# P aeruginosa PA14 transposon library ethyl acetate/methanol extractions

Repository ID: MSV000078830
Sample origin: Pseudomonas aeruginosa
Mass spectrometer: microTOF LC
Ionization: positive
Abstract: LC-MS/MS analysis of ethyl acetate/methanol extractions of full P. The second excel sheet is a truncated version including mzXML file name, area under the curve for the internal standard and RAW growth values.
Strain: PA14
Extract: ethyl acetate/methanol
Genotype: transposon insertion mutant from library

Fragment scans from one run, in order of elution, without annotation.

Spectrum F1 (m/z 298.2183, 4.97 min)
Peak: 146.063, Intensity: 2
Peak: 159.069, Intensity: 31
Peak: 160.071, Intensity: 4
Peak: 168.082, Intensity: 4
Peak: 172.076, Intensity: 26
Peak: 173.080, Intensity: 3
Peak: 183.067, Intensity: 2
Peak: 184.077, Intensity: 35
Peak: 185.082, Intensity: 22
Peak: 186.089, Intensity: 7
Peak: 198.092, Intensity: 4
Peak: 210.093, Intensity: 2
Peak: 296.198, Intensity: 10
Peak: 298.218, Intensity: 100

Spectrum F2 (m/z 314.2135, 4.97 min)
Peak: 146.059, Intensity: 13
Peak: 158.061, Intensity: 6
Peak: 159.068, Intensity: 26
Peak: 160.073, Intensity: 8
Peak: 162.056, Intensity: 7
Peak: 172.075, Intensity: 15
Peak: 174.055, Intensity: 7
Peak: 175.062, Intensity: 24
Peak: 184.074, Intensity: 15
Peak: 186.087, Intensity: 9
Peak: 188.069, Intensity: 16
Peak: 198.092, Intensity: 18
Peak: 312.228, Intensity: 13
Peak: 314.212, Intensity: 100

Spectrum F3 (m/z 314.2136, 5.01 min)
Peak: 146.060, Intensity: 12
Peak: 147.068, Intensity: 5
Peak: 159.068, Intensity: 39
Peak: 162.056, Intensity: 14
Peak: 172.075, Intensity: 25
Peak: 174.058, Intensity: 14
Peak: 175.065, Intensity: 22
Peak: 184.076, Intensity: 21
Peak: 186.084, Intensity: 9
Peak: 188.072, Intensity: 13
Peak: 198.094, Intensity: 16
Peak: 245.105, Intensity: 6
Peak: 312.233, Intensity: 11
Peak: 314.213, Intensity: 100

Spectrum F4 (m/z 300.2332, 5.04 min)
Peak: 159.069, Intensity: 23
Peak: 160.072, Intensity: 4
Peak: 168.081, Intensity: 3
Peak: 172.076, Intensity: 21
Peak: 173.082, Intensity: 4
Peak: 184.076, Intensity: 21
Peak: 185.083, Intensity: 16
Peak: 186.091, Intensity: 6
Peak: 298.217, Intensity: 68
Peak: 300.233, Intensity: 100

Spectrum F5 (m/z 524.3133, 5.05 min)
Peak: 153.130, Intensity: 31
Peak: 169.046, Intensity: 24
Peak: 191.025, Intensity: 18
Peak: 211.131, Intensity: 75
Peak: 221.025, Intensity: 22
Peak: 228.102, Intensity: 19
Peak: 245.034, Intensity: 53
Peak: 245.103, Intensity: 20
Peak: 263.046, Intensity: 57
Peak: 263.114, Intensity: 61
Peak: 357.187, Intensity: 100
Peak: 381.260, Intensity: 86
Peak: 403.831, Intensity: 22
Peak: 433.244, Intensity: 28

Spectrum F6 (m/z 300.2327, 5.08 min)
Peak: 159.069, Intensity: 23
Peak: 160.071, Intensity: 2
Peak: 168.083, Intensity: 2
Peak: 172.074, Intensity: 11
Peak: 173.084, Intensity: 3
Peak: 184.076, Intensity: 23
Peak: 185.084, Intensity: 10
Peak: 186.090, Intensity: 6
Peak: 298.218, Intensity: 62
Peak: 300.233, Intensity: 100

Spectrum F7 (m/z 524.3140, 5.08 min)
Peak: 85.026, Intensity: 20
Peak: 171.141, Intensity: 21
Peak: 211.131, Intensity: 100
Peak: 245.103, Intensity: 27
Peak: 263.046, Intensity: 48
Peak: 299.118, Intensity: 20
Peak: 305.132, Intensity: 37
Peak: 313.133, Intensity: 21
Peak: 317.127, Intensity: 33
Peak: 335.133, Intensity: 28
Peak: 357.192, Intensity: 81
Peak: 381.259, Intensity: 86
Peak: 409.177, Intensity: 20
Peak: 415.228, Intensity: 26

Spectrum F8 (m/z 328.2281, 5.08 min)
Peak: 132.047, Intensity: 13
Peak: 158.063, Intensity: 24
Peak: 159.069, Intensity: 48
Peak: 162.056, Intensity: 14
Peak: 172.077, Intensity: 97
Peak: 173.080, Intensity: 16
Peak: 175.063, Intensity: 14
Peak: 176.076, Intensity: 15
Peak: 198.087, Intensity: 18
Peak: 202.087, Intensity: 14
Peak: 210.093, Intensity: 20
Peak: 214.120, Intensity: 16
Peak: 326.248, Intensity: 85
Peak: 328.231, Intensity: 100

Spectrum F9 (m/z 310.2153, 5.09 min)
Peak: 143.002, Intensity: 16
Peak: 159.071, Intensity: 72
Peak: 172.078, Intensity: 76
Peak: 175.067, Intensity: 14
Peak: 184.074, Intensity: 26
Peak: 197.085, Intensity: 20
Peak: 198.096, Intensity: 20
Peak: 203.067, Intensity: 17
Peak: 210.092, Intensity: 22
Peak: 224.113, Intensity: 17
Peak: 227.100, Intensity: 47
Peak: 245.104, Intensity: 88
Peak: 263.118, Intensity: 32
Peak: 310.215, Intensity: 100

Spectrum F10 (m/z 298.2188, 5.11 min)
Peak: 159.070, Intensity: 30
Peak: 160.073, Intensity: 3
Peak: 168.081, Intensity: 5
Peak: 172.077, Intensity: 23
Peak: 173.083, Intensity: 2
Peak: 184.077, Intensity: 53
Peak: 185.082, Intensity: 24
Peak: 186.091, Intensity: 7
Peak: 198.091, Intensity: 7
Peak: 298.219, Intensity: 100

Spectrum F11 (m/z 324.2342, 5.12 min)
Peak: 159.067, Intensity: 24
Peak: 160.072, Intensity: 9
Peak: 172.074, Intensity: 38
Peak: 173.086, Intensity: 15
Peak: 182.093, Intensity: 13
Peak: 183.070, Intensity: 10
Peak: 184.073, Intensity: 41
Peak: 185.082, Intensity: 33
Peak: 186.091, Intensity: 17
Peak: 198.090, Intensity: 34
Peak: 199.096, Intensity: 29
Peak: 200.107, Intensity: 10
Peak: 210.086, Intensity: 10
Peak: 324.231, Intensity: 100

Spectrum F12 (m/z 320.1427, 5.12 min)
Peak: 158.998, Intensity: 15
Peak: 159.060, Intensity: 15
Peak: 160.073, Intensity: 22
Peak: 161.071, Intensity: 8
Peak: 179.052, Intensity: 8
Peak: 184.076, Intensity: 8
Peak: 199.099, Intensity: 8
Peak: 219.056, Intensity: 8
Peak: 232.930, Intensity: 10
Peak: 245.115, Intensity: 8
Peak: 246.104, Intensity: 8
Peak: 263.121, Intensity: 9
Peak: 317.231, Intensity: 100
Peak: 318.238, Intensity: 9

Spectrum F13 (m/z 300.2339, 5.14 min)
Peak: 159.069, Intensity: 25
Peak: 160.072, Intensity: 3
Peak: 168.082, Intensity: 2
Peak: 172.076, Intensity: 16
Peak: 173.082, Intensity: 4
Peak: 184.076, Intensity: 19
Peak: 185.083, Intensity: 11
Peak: 186.089, Intensity: 4
Peak: 198.092, Intensity: 2
Peak: 298.218, Intensity: 47
Peak: 300.233, Intensity: 100

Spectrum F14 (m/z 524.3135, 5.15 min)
Peak: 85.029, Intensity: 34
Peak: 169.052, Intensity: 19
Peak: 203.020, Intensity: 36
Peak: 211.132, Intensity: 65
Peak: 245.031, Intensity: 19
Peak: 263.046, Intensity: 24
Peak: 263.111, Intensity: 23
Peak: 287.116, Intensity: 26
Peak: 305.128, Intensity: 34
Peak: 317.125, Intensity: 30
Peak: 357.187, Intensity: 100
Peak: 381.260, Intensity: 62
Peak: 415.236, Intensity: 17
Peak: 433.243, Intensity: 23

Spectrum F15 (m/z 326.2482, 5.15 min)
Peak: 145.052, Intensity: 5
Peak: 159.066, Intensity: 22
Peak: 160.076, Intensity: 8
Peak: 172.075, Intensity: 44
Peak: 173.083, Intensity: 15
Peak: 183.061, Intensity: 6
Peak: 184.077, Intensity: 26
Peak: 185.079, Intensity: 8
Peak: 186.089, Intensity: 14
Peak: 198.092, Intensity: 35
Peak: 199.103, Intensity: 4
Peak: 212.103, Intensity: 4
Peak: 324.232, Intensity: 74
Peak: 326.249, Intensity: 100

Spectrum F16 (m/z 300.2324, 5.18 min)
Peak: 159.069, Intensity: 24
Peak: 160.075, Intensity: 4
Peak: 168.078, Intensity: 4
Peak: 172.077, Intensity: 17
Peak: 173.083, Intensity: 9
Peak: 175.059, Intensity: 14
Peak: 184.075, Intensity: 20
Peak: 185.082, Intensity: 10
Peak: 187.092, Intensity: 3
Peak: 198.090, Intensity: 5
Peak: 245.116, Intensity: 4
Peak: 263.121, Intensity: 4
Peak: 298.216, Intensity: 61
Peak: 300.232, Intensity: 100

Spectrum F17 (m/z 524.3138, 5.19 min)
Peak: 85.031, Intensity: 23
Peak: 182.997, Intensity: 23
Peak: 187.061, Intensity: 22
Peak: 203.022, Intensity: 38
Peak: 209.087, Intensity: 19
Peak: 211.129, Intensity: 91
Peak: 245.035, Intensity: 32
Peak: 263.047, Intensity: 20
Peak: 263.122, Intensity: 27
Peak: 305.128, Intensity: 37
Peak: 357.192, Intensity: 100
Peak: 381.265, Intensity: 43
Peak: 409.181, Intensity: 22
Peak: 415.230, Intensity: 25

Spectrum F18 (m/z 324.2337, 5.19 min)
Peak: 159.068, Intensity: 24
Peak: 172.077, Intensity: 64
Peak: 173.079, Intensity: 16
Peak: 182.103, Intensity: 5
Peak: 184.076, Intensity: 33
Peak: 185.085, Intensity: 15
Peak: 186.088, Intensity: 10
Peak: 196.079, Intensity: 8
Peak: 198.092, Intensity: 31
Peak: 199.101, Intensity: 15
Peak: 212.106, Intensity: 6
Peak: 225.115, Intensity: 10
Peak: 270.178, Intensity: 5
Peak: 324.232, Intensity: 100

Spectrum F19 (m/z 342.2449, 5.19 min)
Peak: 158.055, Intensity: 15
Peak: 159.068, Intensity: 49
Peak: 160.076, Intensity: 12
Peak: 172.079, Intensity: 27
Peak: 175.063, Intensity: 9
Peak: 184.076, Intensity: 25
Peak: 185.081, Intensity: 12
Peak: 188.075, Intensity: 10
Peak: 196.079, Intensity: 9
Peak: 198.093, Intensity: 29
Peak: 238.125, Intensity: 17
Peak: 324.229, Intensity: 16
Peak: 340.226, Intensity: 56
Peak: 342.244, Intensity: 100

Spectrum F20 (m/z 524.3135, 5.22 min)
Peak: 169.046, Intensity: 30
Peak: 185.016, Intensity: 19
Peak: 211.128, Intensity: 92
Peak: 245.032, Intensity: 30
Peak: 245.106, Intensity: 29
Peak: 263.045, Intensity: 33
Peak: 287.115, Intensity: 28
Peak: 305.128, Intensity: 32
Peak: 317.128, Intensity: 19
Peak: 357.188, Intensity: 79
Peak: 373.219, Intensity: 23
Peak: 381.258, Intensity: 100
Peak: 409.173, Intensity: 24
Peak: 433.246, Intensity: 36

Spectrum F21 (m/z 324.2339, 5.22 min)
Peak: 137.022, Intensity: 7
Peak: 159.071, Intensity: 73
Peak: 160.075, Intensity: 13
Peak: 161.079, Intensity: 11
Peak: 172.076, Intensity: 100
Peak: 173.079, Intensity: 28
Peak: 183.068, Intensity: 11
Peak: 184.077, Intensity: 50
Peak: 185.083, Intensity: 17
Peak: 186.091, Intensity: 16
Peak: 198.092, Intensity: 86
Peak: 199.095, Intensity: 28
Peak: 200.100, Intensity: 19
Peak: 239.128, Intensity: 8

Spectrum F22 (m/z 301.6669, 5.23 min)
Peak: 146.060, Intensity: 57
Peak: 159.067, Intensity: 100
Peak: 160.065, Intensity: 58
Peak: 169.088, Intensity: 29
Peak: 172.079, Intensity: 71
Peak: 173.081, Intensity: 26
Peak: 174.087, Intensity: 65
Peak: 175.062, Intensity: 31
Peak: 178.975, Intensity: 26
Peak: 186.082, Intensity: 29
Peak: 188.079, Intensity: 46
Peak: 245.108, Intensity: 60
Peak: 298.215, Intensity: 50
Peak: 299.220, Intensity: 76

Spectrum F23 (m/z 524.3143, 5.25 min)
Peak: 211.129, Intensity: 97
Peak: 221.107, Intensity: 38
Peak: 245.109, Intensity: 38
Peak: 263.048, Intensity: 38
Peak: 263.116, Intensity: 51
Peak: 287.116, Intensity: 60
Peak: 305.125, Intensity: 56
Peak: 329.128, Intensity: 24
Peak: 331.139, Intensity: 27
Peak: 357.191, Intensity: 81
Peak: 381.257, Intensity: 100
Peak: 397.221, Intensity: 26
Peak: 415.237, Intensity: 33
Peak: 433.247, Intensity: 62

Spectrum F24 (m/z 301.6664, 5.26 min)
Peak: 91.057, Intensity: 75
Peak: 131.074, Intensity: 42
Peak: 135.030, Intensity: 33
Peak: 146.062, Intensity: 59
Peak: 159.065, Intensity: 74
Peak: 172.075, Intensity: 100
Peak: 175.062, Intensity: 60
Peak: 188.072, Intensity: 34
Peak: 202.087, Intensity: 79
Peak: 239.010, Intensity: 33
Peak: 245.102, Intensity: 40
Peak: 286.188, Intensity: 40
Peak: 297.072, Intensity: 36
Peak: 299.220, Intensity: 52

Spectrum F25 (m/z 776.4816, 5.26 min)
Peak: 71.052, Intensity: 13
Peak: 85.030, Intensity: 19
Peak: 153.126, Intensity: 14
Peak: 177.009, Intensity: 14
Peak: 263.052, Intensity: 15
Peak: 287.112, Intensity: 18
Peak: 305.125, Intensity: 15
Peak: 397.223, Intensity: 13
Peak: 409.177, Intensity: 18
Peak: 451.281, Intensity: 21
Peak: 543.282, Intensity: 70
Peak: 544.287, Intensity: 24
Peak: 561.294, Intensity: 100
Peak: 562.299, Intensity: 28

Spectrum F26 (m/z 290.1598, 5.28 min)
Peak: 146.061, Intensity: 3
Peak: 147.071, Intensity: 6
Peak: 175.064, Intensity: 29
Peak: 176.069, Intensity: 7
Peak: 188.071, Intensity: 8
Peak: 245.106, Intensity: 4
Peak: 288.197, Intensity: 100

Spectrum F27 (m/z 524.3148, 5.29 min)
Peak: 187.055, Intensity: 25
Peak: 203.023, Intensity: 24
Peak: 209.088, Intensity: 20
Peak: 211.131, Intensity: 69
Peak: 221.108, Intensity: 21
Peak: 245.109, Intensity: 32
Peak: 263.058, Intensity: 29
Peak: 287.118, Intensity: 18
Peak: 317.127, Intensity: 28
Peak: 331.143, Intensity: 37
Peak: 357.189, Intensity: 91
Peak: 381.262, Intensity: 100
Peak: 409.182, Intensity: 22
Peak: 415.229, Intensity: 23

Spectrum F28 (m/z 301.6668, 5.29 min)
Peak: 91.057, Intensity: 42
Peak: 107.088, Intensity: 46
Peak: 146.063, Intensity: 74
Peak: 159.067, Intensity: 65
Peak: 160.082, Intensity: 44
Peak: 173.084, Intensity: 58
Peak: 175.057, Intensity: 100
Peak: 188.071, Intensity: 53
Peak: 200.071, Intensity: 80
Peak: 245.101, Intensity: 78
Peak: 263.113, Intensity: 81
Peak: 286.177, Intensity: 83
Peak: 298.238, Intensity: 46
Peak: 299.216, Intensity: 96

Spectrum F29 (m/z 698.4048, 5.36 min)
Peak: 185.015, Intensity: 27
Peak: 221.032, Intensity: 20
Peak: 239.156, Intensity: 18
Peak: 245.035, Intensity: 22
Peak: 264.043, Intensity: 16
Peak: 315.107, Intensity: 76
Peak: 409.163, Intensity: 24
Peak: 409.292, Intensity: 100
Peak: 503.241, Intensity: 48
Peak: 531.274, Intensity: 20
Peak: 537.224, Intensity: 32
Peak: 555.359, Intensity: 37
Peak: 556.346, Intensity: 19
Peak: 571.305, Intensity: 20

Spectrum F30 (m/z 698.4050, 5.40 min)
Peak: 158.998, Intensity: 17
Peak: 185.012, Intensity: 41
Peak: 203.021, Intensity: 20
Peak: 211.128, Intensity: 44
Peak: 236.101, Intensity: 16
Peak: 315.107, Intensity: 100
Peak: 329.132, Intensity: 13
Peak: 331.142, Intensity: 23
Peak: 346.784, Intensity: 14
Peak: 409.181, Intensity: 14
Peak: 409.292, Intensity: 84
Peak: 503.263, Intensity: 19
Peak: 537.231, Intensity: 24
Peak: 555.343, Intensity: 46

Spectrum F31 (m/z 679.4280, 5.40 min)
Peak: 111.122, Intensity: 12
Peak: 135.120, Intensity: 31
Peak: 153.056, Intensity: 16
Peak: 153.128, Intensity: 59
Peak: 154.130, Intensity: 18
Peak: 163.148, Intensity: 48
Peak: 164.159, Intensity: 12
Peak: 171.138, Intensity: 65
Peak: 181.160, Intensity: 67
Peak: 182.163, Intensity: 12
Peak: 199.169, Intensity: 100
Peak: 239.090, Intensity: 16
Peak: 275.112, Intensity: 15
Peak: 293.126, Intensity: 12

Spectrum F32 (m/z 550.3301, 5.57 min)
Peak: 169.046, Intensity: 31
Peak: 203.025, Intensity: 15
Peak: 203.089, Intensity: 15
Peak: 211.131, Intensity: 87
Peak: 221.101, Intensity: 24
Peak: 286.165, Intensity: 15
Peak: 287.130, Intensity: 18
Peak: 289.135, Intensity: 15
Peak: 319.143, Intensity: 15
Peak: 331.139, Intensity: 14
Peak: 357.192, Intensity: 96
Peak: 407.277, Intensity: 100
Peak: 409.178, Intensity: 13
Peak: 441.255, Intensity: 28

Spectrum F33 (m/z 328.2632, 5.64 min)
Peak: 159.070, Intensity: 22
Peak: 168.086, Intensity: 8
Peak: 172.079, Intensity: 8
Peak: 175.057, Intensity: 11
Peak: 184.074, Intensity: 19
Peak: 185.078, Intensity: 9
Peak: 245.103, Intensity: 16
Peak: 263.116, Intensity: 12
Peak: 264.125, Intensity: 9
Peak: 273.136, Intensity: 29
Peak: 274.144, Intensity: 9
Peak: 291.148, Intensity: 11
Peak: 326.248, Intensity: 60
Peak: 328.260, Intensity: 100

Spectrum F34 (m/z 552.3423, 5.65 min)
Peak: 154.149, Intensity: 24
Peak: 169.046, Intensity: 49
Peak: 185.020, Intensity: 20
Peak: 211.131, Intensity: 100
Peak: 245.030, Intensity: 49
Peak: 313.095, Intensity: 38
Peak: 331.143, Intensity: 20
Peak: 357.191, Intensity: 75
Peak: 385.217, Intensity: 38
Peak: 409.165, Intensity: 29
Peak: 409.302, Intensity: 74
Peak: 411.224, Intensity: 22
Peak: 443.262, Intensity: 19
Peak: 536.336, Intensity: 19

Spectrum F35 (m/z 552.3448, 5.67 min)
Peak: 85.029, Intensity: 19
Peak: 158.999, Intensity: 16
Peak: 187.052, Intensity: 16
Peak: 211.130, Intensity: 70
Peak: 239.160, Intensity: 32
Peak: 263.049, Intensity: 19
Peak: 268.160, Intensity: 15
Peak: 313.095, Intensity: 24
Peak: 357.182, Intensity: 35
Peak: 385.217, Intensity: 37
Peak: 409.175, Intensity: 31
Peak: 409.297, Intensity: 100
Peak: 412.200, Intensity: 14
Peak: 535.330, Intensity: 19

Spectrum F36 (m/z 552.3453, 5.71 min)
Peak: 211.128, Intensity: 56
Peak: 241.074, Intensity: 18
Peak: 245.035, Intensity: 35
Peak: 245.109, Intensity: 29
Peak: 263.114, Intensity: 17
Peak: 296.172, Intensity: 21
Peak: 305.124, Intensity: 17
Peak: 315.154, Intensity: 27
Peak: 323.121, Intensity: 17
Peak: 357.183, Intensity: 74
Peak: 383.256, Intensity: 19
Peak: 385.217, Intensity: 25
Peak: 409.292, Intensity: 100
Peak: 443.266, Intensity: 18

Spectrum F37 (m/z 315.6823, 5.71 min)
Peak: 95.090, Intensity: 9
Peak: 130.069, Intensity: 9
Peak: 146.059, Intensity: 41
Peak: 174.053, Intensity: 35
Peak: 175.062, Intensity: 100
Peak: 176.063, Intensity: 14
Peak: 185.012, Intensity: 10
Peak: 186.052, Intensity: 29
Peak: 188.072, Intensity: 63
Peak: 189.076, Intensity: 28
Peak: 202.087, Intensity: 11
Peak: 208.111, Intensity: 10
Peak: 214.088, Intensity: 12
Peak: 258.151, Intensity: 10

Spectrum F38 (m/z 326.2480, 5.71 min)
Peak: 98.976, Intensity: 10
Peak: 159.065, Intensity: 11
Peak: 172.080, Intensity: 14
Peak: 184.075, Intensity: 27
Peak: 185.082, Intensity: 47
Peak: 203.012, Intensity: 16
Peak: 209.084, Intensity: 13
Peak: 231.086, Intensity: 15
Peak: 245.107, Intensity: 34
Peak: 255.126, Intensity: 21
Peak: 263.112, Intensity: 27
Peak: 273.136, Intensity: 28
Peak: 291.150, Intensity: 10
Peak: 326.248, Intensity: 100

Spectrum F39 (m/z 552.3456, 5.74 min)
Peak: 85.029, Intensity: 11
Peak: 177.003, Intensity: 12
Peak: 211.132, Intensity: 38
Peak: 239.163, Intensity: 14
Peak: 255.131, Intensity: 13
Peak: 263.039, Intensity: 13
Peak: 269.100, Intensity: 11
Peak: 287.116, Intensity: 11
Peak: 313.094, Intensity: 16
Peak: 335.140, Intensity: 13
Peak: 357.195, Intensity: 15
Peak: 385.204, Intensity: 18
Peak: 409.289, Intensity: 100
Peak: 426.782, Intensity: 11

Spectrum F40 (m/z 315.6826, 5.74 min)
Peak: 133.055, Intensity: 10
Peak: 146.064, Intensity: 20
Peak: 147.063, Intensity: 18
Peak: 165.002, Intensity: 10
Peak: 174.058, Intensity: 26
Peak: 175.062, Intensity: 100
Peak: 186.062, Intensity: 11
Peak: 188.068, Intensity: 43
Peak: 200.074, Intensity: 18
Peak: 218.010, Intensity: 12
Peak: 227.177, Intensity: 12
Peak: 230.117, Intensity: 18
Peak: 245.109, Intensity: 11
Peak: 285.713, Intensity: 12

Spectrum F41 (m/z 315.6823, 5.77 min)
Peak: 146.057, Intensity: 9
Peak: 147.071, Intensity: 8
Peak: 162.051, Intensity: 4
Peak: 175.065, Intensity: 100
Peak: 176.068, Intensity: 7
Peak: 186.057, Intensity: 12
Peak: 188.071, Intensity: 38
Peak: 189.070, Intensity: 15
Peak: 203.985, Intensity: 5
Peak: 234.098, Intensity: 6
Peak: 256.137, Intensity: 5
Peak: 293.141, Intensity: 5
Peak: 298.205, Intensity: 6
Peak: 313.193, Intensity: 5

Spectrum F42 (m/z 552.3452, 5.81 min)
Peak: 85.029, Intensity: 15
Peak: 185.091, Intensity: 12
Peak: 211.132, Intensity: 28
Peak: 221.107, Intensity: 12
Peak: 239.161, Intensity: 17
Peak: 245.035, Intensity: 11
Peak: 263.046, Intensity: 16
Peak: 273.138, Intensity: 16
Peak: 287.119, Intensity: 11
Peak: 305.124, Intensity: 20
Peak: 357.188, Intensity: 40
Peak: 385.216, Intensity: 15
Peak: 409.294, Intensity: 100
Peak: 461.279, Intensity: 13

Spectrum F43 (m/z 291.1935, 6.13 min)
Peak: 126.983, Intensity: 9
Peak: 159.071, Intensity: 8
Peak: 160.069, Intensity: 10
Peak: 173.081, Intensity: 10
Peak: 175.066, Intensity: 55
Peak: 176.065, Intensity: 52
Peak: 179.077, Intensity: 10
Peak: 184.085, Intensity: 8
Peak: 186.095, Intensity: 9
Peak: 188.070, Intensity: 16
Peak: 200.116, Intensity: 8
Peak: 220.123, Intensity: 9
Peak: 288.196, Intensity: 100
Peak: 289.198, Intensity: 87

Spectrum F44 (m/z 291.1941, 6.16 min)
Peak: 146.059, Intensity: 5
Peak: 147.055, Intensity: 8
Peak: 148.069, Intensity: 7
Peak: 159.073, Intensity: 12
Peak: 172.076, Intensity: 9
Peak: 175.062, Intensity: 32
Peak: 176.068, Intensity: 19
Peak: 186.053, Intensity: 6
Peak: 188.076, Intensity: 8
Peak: 190.084, Intensity: 5
Peak: 198.101, Intensity: 6
Peak: 202.086, Intensity: 10
Peak: 288.195, Intensity: 54
Peak: 289.199, Intensity: 100

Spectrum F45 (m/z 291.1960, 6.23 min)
Peak: 147.075, Intensity: 7
Peak: 159.081, Intensity: 8
Peak: 160.069, Intensity: 10
Peak: 172.081, Intensity: 17
Peak: 175.063, Intensity: 34
Peak: 176.067, Intensity: 13
Peak: 177.065, Intensity: 8
Peak: 191.077, Intensity: 7
Peak: 203.084, Intensity: 7
Peak: 210.093, Intensity: 8
Peak: 232.929, Intensity: 8
Peak: 270.199, Intensity: 9
Peak: 288.195, Intensity: 75
Peak: 289.199, Intensity: 100

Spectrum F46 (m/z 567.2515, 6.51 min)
Peak: 123.127, Intensity: 9
Peak: 125.094, Intensity: 9
Peak: 132.061, Intensity: 11
Peak: 149.126, Intensity: 10
Peak: 223.169, Intensity: 9
Peak: 245.237, Intensity: 9
Peak: 247.246, Intensity: 14
Peak: 265.256, Intensity: 14
Peak: 287.687, Intensity: 8
Peak: 294.060, Intensity: 100
Peak: 295.066, Intensity: 27
Peak: 315.203, Intensity: 9
Peak: 455.248, Intensity: 11
Peak: 485.913, Intensity: 11

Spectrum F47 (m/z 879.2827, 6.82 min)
Peak: 116.054, Intensity: 23
Peak: 128.146, Intensity: 5
Peak: 172.116, Intensity: 33
Peak: 173.116, Intensity: 5
Peak: 174.114, Intensity: 3
Peak: 286.033, Intensity: 12
Peak: 288.028, Intensity: 4
Peak: 471.105, Intensity: 100
Peak: 472.105, Intensity: 35
Peak: 473.103, Intensity: 54
Peak: 474.102, Intensity: 7
Peak: 475.099, Intensity: 4

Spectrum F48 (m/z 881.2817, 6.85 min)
Peak: 172.115, Intensity: 19
Peak: 174.106, Intensity: 5
Peak: 286.034, Intensity: 7
Peak: 288.204, Intensity: 10
Peak: 448.826, Intensity: 6
Peak: 471.106, Intensity: 100
Peak: 472.109, Intensity: 17
Peak: 473.104, Intensity: 47
Peak: 474.108, Intensity: 15
Peak: 474.823, Intensity: 4
Peak: 475.114, Intensity: 7
Peak: 645.165, Intensity: 5
Peak: 668.096, Intensity: 5
Peak: 768.342, Intensity: 7

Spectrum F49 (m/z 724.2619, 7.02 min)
Peak: 260.162, Intensity: 5
Peak: 333.027, Intensity: 11
Peak: 351.054, Intensity: 5
Peak: 361.039, Intensity: 6
Peak: 416.121, Intensity: 6
Peak: 627.167, Intensity: 7
Peak: 652.178, Intensity: 6
Peak: 667.202, Intensity: 18
Peak: 669.188, Intensity: 6
Peak: 683.234, Intensity: 100
Peak: 684.239, Intensity: 44
Peak: 685.235, Intensity: 29
Peak: 686.233, Intensity: 6
Peak: 722.394, Intensity: 5

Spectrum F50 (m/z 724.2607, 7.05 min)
Peak: 184.995, Intensity: 5
Peak: 333.032, Intensity: 7
Peak: 334.026, Intensity: 8
Peak: 349.055, Intensity: 7
Peak: 359.055, Intensity: 6
Peak: 627.154, Intensity: 5
Peak: 651.171, Intensity: 7
Peak: 667.203, Intensity: 9
Peak: 668.189, Intensity: 5
Peak: 669.201, Intensity: 7
Peak: 683.233, Intensity: 100
Peak: 684.240, Intensity: 41
Peak: 685.234, Intensity: 42
Peak: 686.230, Intensity: 14

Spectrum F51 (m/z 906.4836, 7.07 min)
Peak: 286.182, Intensity: 100
Peak: 287.186, Intensity: 21
Peak: 288.197, Intensity: 70
Peak: 289.202, Intensity: 10
Peak: 537.394, Intensity: 5

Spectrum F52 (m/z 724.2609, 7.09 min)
Peak: 292.999, Intensity: 5
Peak: 333.034, Intensity: 6
Peak: 359.049, Intensity: 6
Peak: 399.064, Intensity: 8
Peak: 415.111, Intensity: 8
Peak: 433.121, Intensity: 7
Peak: 549.221, Intensity: 5
Peak: 627.168, Intensity: 11
Peak: 667.205, Intensity: 16
Peak: 669.188, Intensity: 9
Peak: 683.232, Intensity: 100
Peak: 684.233, Intensity: 36
Peak: 685.231, Intensity: 41
Peak: 686.236, Intensity: 16

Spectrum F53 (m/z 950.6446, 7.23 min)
Peak: 286.182, Intensity: 100
Peak: 287.186, Intensity: 17
Peak: 288.197, Intensity: 90
Peak: 289.200, Intensity: 13

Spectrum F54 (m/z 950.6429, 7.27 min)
Peak: 286.182, Intensity: 100
Peak: 287.185, Intensity: 18
Peak: 288.197, Intensity: 92
Peak: 289.199, Intensity: 15

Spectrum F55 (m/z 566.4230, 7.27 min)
Peak: 83.089, Intensity: 7
Peak: 173.081, Intensity: 6
Peak: 185.081, Intensity: 8
Peak: 198.087, Intensity: 5
Peak: 226.128, Intensity: 7
Peak: 254.152, Intensity: 6
Peak: 260.162, Intensity: 10
Peak: 286.182, Intensity: 100
Peak: 287.177, Intensity: 24
Peak: 288.195, Intensity: 52
Peak: 289.195, Intensity: 5
Peak: 314.214, Intensity: 26
Peak: 393.118, Intensity: 7
Peak: 563.383, Intensity: 5

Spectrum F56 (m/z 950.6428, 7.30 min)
Peak: 286.182, Intensity: 92
Peak: 287.184, Intensity: 22
Peak: 288.197, Intensity: 100
Peak: 289.198, Intensity: 13

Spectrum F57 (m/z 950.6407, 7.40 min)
Peak: 286.182, Intensity: 100
Peak: 287.185, Intensity: 19
Peak: 288.198, Intensity: 92
Peak: 289.201, Intensity: 14

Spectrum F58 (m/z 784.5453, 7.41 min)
Peak: 122.098, Intensity: 100
Peak: 123.095, Intensity: 23
Peak: 124.094, Intensity: 21
Peak: 207.093, Intensity: 5
Peak: 260.163, Intensity: 8
Peak: 269.269, Intensity: 4
Peak: 270.188, Intensity: 7
Peak: 270.274, Intensity: 5
Peak: 274.186, Intensity: 4
Peak: 307.110, Intensity: 4
Peak: 454.301, Intensity: 7
Peak: 557.446, Intensity: 4
Peak: 607.393, Intensity: 6
Peak: 782.528, Intensity: 5

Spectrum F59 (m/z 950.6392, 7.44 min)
Peak: 286.182, Intensity: 100
Peak: 287.184, Intensity: 23
Peak: 288.197, Intensity: 95
Peak: 289.200, Intensity: 17

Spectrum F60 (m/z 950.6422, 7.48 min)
Peak: 286.181, Intensity: 98
Peak: 287.183, Intensity: 21
Peak: 288.196, Intensity: 100
Peak: 289.198, Intensity: 15

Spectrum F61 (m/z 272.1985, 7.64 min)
Peak: 132.069, Intensity: 7
Peak: 146.060, Intensity: 10
Peak: 159.067, Intensity: 30
Peak: 172.079, Intensity: 23
Peak: 173.081, Intensity: 14
Peak: 175.063, Intensity: 15
Peak: 184.076, Intensity: 26
Peak: 185.078, Intensity: 13
Peak: 186.056, Intensity: 18
Peak: 188.071, Intensity: 8
Peak: 202.114, Intensity: 8
Peak: 205.070, Intensity: 7
Peak: 270.188, Intensity: 53
Peak: 272.203, Intensity: 100

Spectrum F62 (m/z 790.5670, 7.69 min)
Peak: 258.150, Intensity: 10
Peak: 260.165, Intensity: 100
Peak: 261.168, Intensity: 16

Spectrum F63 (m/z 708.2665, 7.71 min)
Peak: 299.028, Intensity: 6
Peak: 317.033, Intensity: 7
Peak: 383.081, Intensity: 6
Peak: 385.080, Intensity: 4
Peak: 433.120, Intensity: 5
Peak: 651.199, Intensity: 17
Peak: 652.203, Intensity: 5
Peak: 653.199, Intensity: 8
Peak: 667.232, Intensity: 100
Peak: 668.239, Intensity: 36
Peak: 669.232, Intensity: 40
Peak: 670.229, Intensity: 13
Peak: 671.210, Intensity: 6
Peak: 685.238, Intensity: 11

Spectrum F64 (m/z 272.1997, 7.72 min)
Peak: 147.069, Intensity: 18
Peak: 156.954, Intensity: 12
Peak: 159.066, Intensity: 80
Peak: 172.078, Intensity: 23
Peak: 173.077, Intensity: 20
Peak: 175.061, Intensity: 38
Peak: 176.075, Intensity: 16
Peak: 184.075, Intensity: 100
Peak: 185.081, Intensity: 54
Peak: 186.071, Intensity: 25
Peak: 188.074, Intensity: 28
Peak: 189.072, Intensity: 13
Peak: 192.064, Intensity: 15
Peak: 270.188, Intensity: 86

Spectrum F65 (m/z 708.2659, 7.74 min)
Peak: 260.160, Intensity: 5
Peak: 299.023, Intensity: 6
Peak: 333.050, Intensity: 6
Peak: 383.078, Intensity: 6
Peak: 433.118, Intensity: 10
Peak: 651.201, Intensity: 15
Peak: 652.203, Intensity: 5
Peak: 653.202, Intensity: 10
Peak: 667.233, Intensity: 100
Peak: 668.238, Intensity: 28
Peak: 669.228, Intensity: 51
Peak: 670.231, Intensity: 14
Peak: 671.229, Intensity: 5
Peak: 685.245, Intensity: 6

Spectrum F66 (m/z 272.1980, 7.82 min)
Peak: 133.052, Intensity: 9
Peak: 145.053, Intensity: 10
Peak: 159.072, Intensity: 53
Peak: 168.082, Intensity: 11
Peak: 172.078, Intensity: 18
Peak: 174.047, Intensity: 9
Peak: 175.066, Intensity: 49
Peak: 184.075, Intensity: 31
Peak: 185.084, Intensity: 22
Peak: 187.061, Intensity: 12
Peak: 188.070, Intensity: 19
Peak: 200.063, Intensity: 11
Peak: 270.189, Intensity: 52
Peak: 272.198, Intensity: 100

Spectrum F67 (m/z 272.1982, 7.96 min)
Peak: 146.056, Intensity: 8
Peak: 159.071, Intensity: 45
Peak: 161.071, Intensity: 8
Peak: 172.075, Intensity: 27
Peak: 175.063, Intensity: 13
Peak: 184.074, Intensity: 28
Peak: 185.081, Intensity: 22
Peak: 186.061, Intensity: 18
Peak: 199.068, Intensity: 8
Peak: 200.071, Intensity: 22
Peak: 202.087, Intensity: 8
Peak: 257.047, Intensity: 12
Peak: 258.848, Intensity: 10
Peak: 270.190, Intensity: 100

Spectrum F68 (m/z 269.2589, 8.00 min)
Peak: 130.070, Intensity: 12
Peak: 144.087, Intensity: 9
Peak: 159.068, Intensity: 41
Peak: 172.074, Intensity: 21
Peak: 174.047, Intensity: 10
Peak: 183.075, Intensity: 10
Peak: 184.073, Intensity: 100
Peak: 185.085, Intensity: 72
Peak: 186.062, Intensity: 18
Peak: 221.859, Intensity: 12
Peak: 266.181, Intensity: 8

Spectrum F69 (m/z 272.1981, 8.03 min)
Peak: 104.049, Intensity: 7
Peak: 144.041, Intensity: 7
Peak: 158.064, Intensity: 8
Peak: 159.069, Intensity: 31
Peak: 161.071, Intensity: 7
Peak: 172.079, Intensity: 15
Peak: 173.081, Intensity: 8
Peak: 175.061, Intensity: 19
Peak: 184.078, Intensity: 47
Peak: 185.083, Intensity: 15
Peak: 188.066, Intensity: 7
Peak: 270.182, Intensity: 34
Peak: 270.314, Intensity: 7
Peak: 272.200, Intensity: 100

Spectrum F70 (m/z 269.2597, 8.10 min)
Peak: 129.075, Intensity: 19
Peak: 130.062, Intensity: 23
Peak: 158.059, Intensity: 19
Peak: 159.065, Intensity: 39
Peak: 168.084, Intensity: 37
Peak: 172.076, Intensity: 61
Peak: 184.078, Intensity: 100
Peak: 185.083, Intensity: 68
Peak: 186.081, Intensity: 33
Peak: 188.076, Intensity: 21
Peak: 198.088, Intensity: 34
Peak: 208.102, Intensity: 26
Peak: 210.093, Intensity: 20
Peak: 246.858, Intensity: 27

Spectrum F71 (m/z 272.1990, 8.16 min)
Peak: 147.068, Intensity: 9
Peak: 159.066, Intensity: 17
Peak: 170.192, Intensity: 5
Peak: 172.073, Intensity: 16
Peak: 173.076, Intensity: 5
Peak: 175.062, Intensity: 24
Peak: 184.074, Intensity: 29
Peak: 185.083, Intensity: 12
Peak: 186.054, Intensity: 13
Peak: 189.088, Intensity: 7
Peak: 204.057, Intensity: 5
Peak: 223.846, Intensity: 5
Peak: 270.186, Intensity: 30
Peak: 272.201, Intensity: 100

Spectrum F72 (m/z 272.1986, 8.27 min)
Peak: 159.067, Intensity: 17
Peak: 160.078, Intensity: 10
Peak: 168.086, Intensity: 5
Peak: 170.058, Intensity: 6
Peak: 172.075, Intensity: 25
Peak: 175.066, Intensity: 17
Peak: 184.074, Intensity: 24
Peak: 185.085, Intensity: 19
Peak: 186.057, Intensity: 20
Peak: 187.058, Intensity: 6
Peak: 188.073, Intensity: 11
Peak: 228.100, Intensity: 6
Peak: 270.182, Intensity: 58
Peak: 272.198, Intensity: 100

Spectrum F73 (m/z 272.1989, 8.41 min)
Peak: 145.058, Intensity: 10
Peak: 146.060, Intensity: 6
Peak: 159.070, Intensity: 23
Peak: 160.078, Intensity: 6
Peak: 172.075, Intensity: 25
Peak: 175.063, Intensity: 30
Peak: 184.072, Intensity: 35
Peak: 185.083, Intensity: 26
Peak: 186.079, Intensity: 8
Peak: 188.071, Intensity: 9
Peak: 214.084, Intensity: 7
Peak: 215.084, Intensity: 6
Peak: 270.188, Intensity: 63
Peak: 272.198, Intensity: 100

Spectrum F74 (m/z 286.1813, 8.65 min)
Peak: 115.053, Intensity: 10
Peak: 146.061, Intensity: 37
Peak: 147.068, Intensity: 22
Peak: 174.055, Intensity: 19
Peak: 175.063, Intensity: 45
Peak: 176.074, Intensity: 14
Peak: 186.054, Intensity: 55
Peak: 187.060, Intensity: 11
Peak: 200.073, Intensity: 15
Peak: 201.082, Intensity: 11
Peak: 215.093, Intensity: 11
Peak: 225.260, Intensity: 12
Peak: 284.196, Intensity: 12
Peak: 286.185, Intensity: 100
